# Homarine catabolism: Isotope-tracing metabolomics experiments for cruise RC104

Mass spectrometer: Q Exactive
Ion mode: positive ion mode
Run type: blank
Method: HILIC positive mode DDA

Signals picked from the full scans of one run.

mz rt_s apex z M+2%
115.060 771 1.3e4 - -
123.066 771 1.2e4 - -
375.116 771 9.5e3 - -
186.944 771 8.8e3 - -
290.269 771 8.5e3 - -
360.149 771 6.4e3 - -
280.999 773 1.1e4 - -
74.531 773 1.0e4 - -
241.999 773 8.1e3 - -
209.070 773 7.3e3 - -
434.929 773 7.1e3 - -
254.965 773 6.8e3 - -
164.105 773 6.6e3 - -
180.073 774 1.6e4 - -
136.971 774 1.1e4 - -
241.023 774 1.1e4 - -
384.402 774 1.0e4 - -
175.123 774 8.7e3 - -
195.122 774 5.8e3 - -
138.027 775 3.0e4 - -
426.948 775 1.0e4 - -
226.024 775 1.0e4 - -
200.045 775 8.2e3 - -
316.995 775 7.1e3 - -
181.163 775 6.9e3 - -
344.955 775 6.5e3 - -
199.013 775 6.4e3 - -
222.024 777 1.5e4 - -
525.893 777 1.2e4 - -
669.865 777 9.3e3 - -
228.019 777 8.7e3 - -
162.929 777 8.4e3 - -
99.971 777 7.7e3 - -
382.958 777 7.6e3 - -
115.095 777 6.5e3 - -
153.051 778 7.7e3 - -
141.022 778 7.6e3 - -
158.154 778 7.3e3 - -
164.028 778 7.1e3 - -
240.014 778 6.4e3 - -
303.959 780 1.1e4 - -
99.056 780 9.2e3 - -
671.863 780 6.9e3 - -
65.027 780 6.3e3 - -
226.180 780 6.3e3 - -
413.996 780 6.3e3 - -
470.938 781 1.1e4 - -
315.003 781 1.1e4 - -
336.326 781 9.3e3 - -
603.894 781 8.5e3 - -
73.078 781 8.2e3 - -
233.980 782 3.6e4 - -
133.063 782 9.1e3 - -
374.962 782 8.5e3 - -
311.955 782 6.4e3 - -
261.946 784 7.4e3 - -
98.985 784 7.2e3 - -
312.016 784 6.6e3 - -
119.036 784 6.1e3 - -
95.050 785 3.5e4 - -
115.060 785 1.6e4 - -
304.993 785 9.7e3 - -
134.096 785 7.6e3 - -
208.073 785 6.7e3 - -
164.106 785 6.5e3 - -
295.978 785 6.0e3 - -
358.201 787 1.0e4 - -
219.047 787 9.5e3 - -
518.892 787 8.8e3 - -
109.076 787 8.7e3 - -
173.992 788 3.2e4 - -
212.074 788 1.4e4 - -
345.942 789 1.5e4 - -
183.035 789 1.5e4 - -
145.985 789 8.6e3 - -
628.908 789 6.7e3 - -
199.013 789 6.4e3 - -
90.055 789 6.0e3 - -
123.698 789 5.9e3 - -
234.185 791 9.9e3 - -
269.974 791 7.4e3 - -
414.945 791 6.6e3 - -
123.056 791 6.4e3 - -
237.001 792 1.8e4 - -
62.982 792 7.2e3 - -
65.027 792 6.9e3 - -
97.085 793 1.0e4 - -
193.133 793 1.0e4 - -
273.126 793 8.0e3 - -
128.954 793 7.1e3 - -
117.114 793 6.0e3 - -
179.997 795 2.7e4 - -
76.076 795 1.3e4 - -
747.830 795 1.2e4 - -
256.263 795 1.1e4 - -
95.086 795 7.3e3 - -
107.061 795 7.0e3 - -
190.956 796 2.5e4 - -
74.033 796 9.7e3 - -
169.047 796 7.9e3 - -
